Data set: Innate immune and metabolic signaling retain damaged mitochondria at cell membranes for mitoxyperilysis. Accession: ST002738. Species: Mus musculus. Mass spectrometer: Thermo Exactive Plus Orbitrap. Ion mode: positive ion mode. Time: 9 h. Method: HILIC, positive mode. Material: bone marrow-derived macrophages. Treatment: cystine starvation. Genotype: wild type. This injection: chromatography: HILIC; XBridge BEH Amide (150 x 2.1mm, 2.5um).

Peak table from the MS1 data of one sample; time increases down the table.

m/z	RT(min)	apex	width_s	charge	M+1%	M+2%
581.3573	4.69	3.1e5	9	-	-	-
108.0680	4.69	2.7e5	23	-	-	-
135.0802	4.73	3.2e6	9	1	8	-
294.8601	4.73	3.0e6	9	3	57	-
331.2080	4.73	1.9e6	11	-	-	-
233.1742	4.73	1.8e6	14	1	14	-
473.2636	4.73	1.5e6	14	-	-	-
397.1997	4.73	1.0e6	11	-	-	-
128.1068	4.73	8.8e5	16	-	-	-
428.2419	4.73	8.5e5	9	-	-	-
295.1167	4.73	8.3e5	11	-	-	-
383.1842	4.73	7.5e5	9	-	-	-
530.3105	4.73	7.4e5	9	-	-	-
400.2107	4.73	5.8e5	9	-	-	-
312.2887	4.73	4.6e5	18	-	-	-
413.1949	4.73	4.3e5	11	-	-	-
474.2589	4.73	3.5e5	9	-	-	-
382.3152	4.73	3.1e5	14	-	-	-
91.0541	4.73	2.7e5	16	-	-	-
91.6219	4.73	2.6e5	18	-	-	-
445.0375	4.73	2.5e5	14	-	-	-
592.7126	4.73	2.5e5	11	3	112	-
135.1014	4.77	1.6e6	11	-	-	-
222.1695	4.77	9.0e5	9	-	-	-
99.0790	4.77	7.3e5	23	-	-	-
194.1385	4.77	6.2e5	9	-	-	-
513.8083	4.77	5.8e5	16	2	49	-
324.2733	4.77	3.5e5	21	-	-	-
124.1231	4.77	3.1e5	23	-	-	-
403.9281	4.77	2.8e5	14	-	-	-
326.2679	4.77	2.4e5	28	-	-	-
138.0912	4.80	2.2e6	9	-	-	-
142.1225	4.80	1.7e6	859	-	-	-
294.1901	4.80	8.0e5	9	-	-	-
153.1146	4.80	8.0e5	7	-	-	-
171.1251	4.80	7.0e5	7	-	-	-
498.3209	4.80	3.8e5	21	3	74	-
111.0801	4.80	3.4e5	11	-	-	-
125.0956	4.80	2.9e5	11	-	-	-
125.0836	4.84	2.5e6	14	-	-	-
165.0478	4.84	5.1e5	9	-	-	-
282.1902	4.84	2.4e5	25	-	-	-
360.2367	4.88	2.8e6	9	-	-	-
180.1016	4.88	1.8e6	9	-	-	-
266.1953	4.88	1.1e6	9	-	-	-
221.1378	4.88	1.0e6	9	-	-	-
120.0806	4.88	8.0e5	9	-	-	-
203.1275	4.88	7.7e5	9	-	-	-
171.1377	4.88	5.2e5	12	-	-	-
158.1537	4.92	3.2e6	9	-	-	-
170.1537	4.92	1.2e6	9	-	-	-
370.2787	4.92	9.3e5	12	-	-	-
153.1272	4.92	8.9e5	30	-	-	-
353.2522	4.92	5.1e5	12	-	-	-
201.1595	4.92	4.6e5	12	-	-	-
227.1636	4.92	4.6e5	12	-	-	-
252.1652	4.92	4.5e5	16	-	-	-
476.0669	4.92	4.0e5	16	-	-	-
882.5645	4.92	3.7e5	16	-	-	-
169.1458	4.92	3.6e5	9	-	-	-
181.1333	4.92	3.6e5	18	-	-	-
184.1694	4.92	2.9e5	18	-	-	-
258.1692	4.92	2.7e5	25	-	-	-
309.5354	4.92	2.2e5	16	-	-	-
635.3647	4.96	3.3e6	12	1	33	29
540.0281	4.96	1.3e6	12	3	83	-
215.1386	4.96	1.1e6	9	-	-	-
405.5230	4.96	1.1e6	14	-	-	-
405.2722	4.96	1.1e6	12	2	50	-
322.2107	4.96	9.3e5	16	2	44	-
189.1119	4.96	7.7e5	14	-	-	-
165.1384	4.96	6.8e5	28	-	-	-
394.2787	4.96	5.9e5	19	-	-	-
123.1165	4.96	5.6e5	25	-	-	-
268.1747	4.96	5.5e5	12	-	-	-
463.7999	4.96	4.8e5	14	2	65	-
810.0376	4.96	4.8e5	14	-	-	-
336.2370	4.96	4.0e5	14	-	-	-
263.1271	4.96	3.8e5	23	-	-	-
547.1127	4.96	3.7e5	12	-	-	-
268.2111	4.96	3.3e5	12	-	-	-
223.2164	4.96	2.7e5	134	-	-	-
237.1480	4.96	2.6e5	9	-	-	-
86.0963	5.00	2.9e6	12	-	-	-
243.1697	5.00	1.7e6	16	-	-	-
445.6349	5.00	1.1e6	14	3	90	-
213.1594	5.00	9.0e5	12	-	-	-
667.9482	5.00	5.8e5	14	2	78	-
334.4777	5.00	5.7e5	9	-	-	-
108.0806	5.00	3.4e5	12	-	-	-
132.1018	5.03	2.5e6	9	-	-	-
271.1533	5.03	2.3e6	9	-	-	-
97.0646	5.03	2.0e6	14	-	-	-
324.2006	5.03	1.5e6	9	-	-	-
317.1924	5.03	1.4e6	11	-	-	-
113.0596	5.03	1.4e6	11	-	-	-
380.2631	5.03	1.1e6	12	-	-	-
233.1379	5.03	8.2e5	9	-	-	-
306.1902	5.03	5.3e5	9	-	-	-
125.0955	5.03	5.0e5	18	-	-	-
169.0856	5.03	4.8e5	12	-	-	-
634.4193	5.03	4.0e5	12	-	-	-
476.5685	5.03	3.5e5	14	-	-	-
136.0616	5.03	3.3e5	16	-	-	-
293.1851	5.03	3.3e5	12	-	-	-
635.0879	5.03	3.1e5	12	-	-	-
134.0711	5.03	2.3e5	64	-	-	-
219.1586	5.07	2.6e6	9	-	-	-
446.2163	5.07	1.6e6	9	-	-	-
526.3604	5.07	1.4e6	9	-	-	-
351.2420	5.07	1.3e6	9	3	75	-
460.2532	5.07	1.2e6	14	-	-	-
230.2109	5.07	7.9e5	9	-	-	-
598.3809	5.07	4.3e5	12	2	61	-
809.5363	5.07	4.1e5	14	-	-	-
399.5905	5.07	2.9e5	14	-	-	-
179.0925	5.11	3.4e6	14	1	8	-
259.1508	5.11	2.9e6	11	-	-	-
98.0473	5.11	2.6e6	9	-	-	-
137.0946	5.11	2.5e6	9	-	-	-
112.0504	5.11	2.3e6	9	-	-	-
107.0602	5.11	2.2e6	9	-	-	-
176.1054	5.11	2.2e6	14	-	-	-
161.0820	5.11	2.1e6	11	-	-	-
136.0868	5.11	1.6e6	9	-	-	-
135.0789	5.11	1.6e6	9	-	-	-
68.0495	5.11	1.6e6	9	-	-	-
138.0660	5.11	1.3e6	9	-	-	-
94.0524	5.11	1.3e6	25	-	-	-
120.0555	5.11	1.1e6	9	-	-	-
126.0660	5.11	1.1e6	9	-	-	-
150.1024	5.11	6.9e5	11	-	-	-
112.0629	5.11	6.5e5	23	-	-	-
166.1085	5.11	5.2e5	9	-	-	-
181.1081	5.11	4.2e5	46	-	-	-
310.2578	5.11	3.7e5	9	-	-	-
270.2500	5.11	3.1e5	37	-	-	-
199.1690	5.11	2.6e5	18	-	-	-
420.3176	5.11	2.5e5	25	-	-	-
127.0864	5.15	2.7e6	9	-	-	-
172.1329	5.15	1.5e6	9	-	-	-
136.1119	5.15	1.3e6	16	-	-	-
102.0911	5.15	9.1e5	13	-	-	-
81.0698	5.15	6.9e5	9	-	-	-
128.0704	5.15	5.4e5	7	-	-	-
128.1068	5.19	3.4e6	9	-	-	-
272.1847	5.19	2.0e6	9	-	-	-
157.0852	5.19	1.4e6	7	-	-	-
158.1173	5.19	5.8e5	13	-	-	-
112.0756	5.19	5.3e5	18	-	-	-
151.1228	5.19	2.7e5	25	-	-	-
155.1064	5.22	3.4e6	9	-	-	-
181.1220	5.22	3.3e6	9	-	-	-
215.1273	5.22	3.2e6	7	-	-	-
197.1646	5.22	2.7e6	11	-	-	-
279.1218	5.22	2.7e6	13	-	-	-
99.0439	5.22	2.6e6	11	-	-	-
195.1376	5.22	2.4e6	7	-	-	-
96.0806	5.22	2.4e6	9	-	-	-
139.1116	5.22	2.3e6	7	-	-	-
281.1374	5.22	2.3e6	9	-	-	-
141.0908	5.22	2.3e6	11	-	-	-
95.0854	5.22	2.2e6	7	-	-	-
123.1166	5.22	2.0e6	9	-	-	-
138.1276	5.22	1.9e6	9	-	-	-
109.1011	5.22	1.8e6	9	-	-	-
111.0803	5.22	1.8e6	20	-	-	-
417.2285	5.22	1.5e6	13	-	-	-
153.0908	5.22	1.5e6	9	-	-	-
139.0752	5.22	1.5e6	7	-	-	-
213.1481	5.22	1.5e6	7	-	-	-
151.1116	5.22	1.5e6	7	-	-	-
168.1381	5.22	1.5e6	9	-	-	-
125.0959	5.22	1.4e6	13	-	-	-
177.1272	5.22	1.4e6	7	-	-	-
211.1326	5.22	1.4e6	7	-	-	-
118.1225	5.22	1.4e6	30	-	-	-
171.1013	5.22	1.3e6	25	-	-	-
135.1166	5.22	1.3e6	9	-	-	-
100.0755	5.22	1.3e6	11	-	-	-
385.2725	5.22	1.2e6	11	-	-	-
197.1170	5.22	1.2e6	7	-	-	-
152.1068	5.22	1.2e6	13	-	-	-
184.1330	5.22	1.2e6	11	-	-	-
193.1221	5.22	1.2e6	7	-	-	-
269.1739	5.22	1.2e6	7	-	-	-
253.1791	5.22	1.1e6	7	-	-	-
165.1383	5.22	1.0e6	9	-	-	-
126.0912	5.22	1.0e6	7	-	-	-
140.1068	5.22	1.0e6	11	-	-	-
170.1173	5.22	1.0e6	9	-	-	-
167.1064	5.22	9.8e5	13	-	-	-
157.1221	5.22	9.5e5	9	-	-	-
166.1224	5.22	7.7e5	9	-	-	-
171.1853	5.22	7.5e5	11	-	-	-
151.0751	5.22	7.3e5	11	-	-	-
212.2118	5.22	7.2e5	13	-	-	-
144.1017	5.22	6.0e5	11	-	-	-
74.0795	5.22	5.8e5	25	-	-	-
129.1384	5.22	5.5e5	48	-	-	-
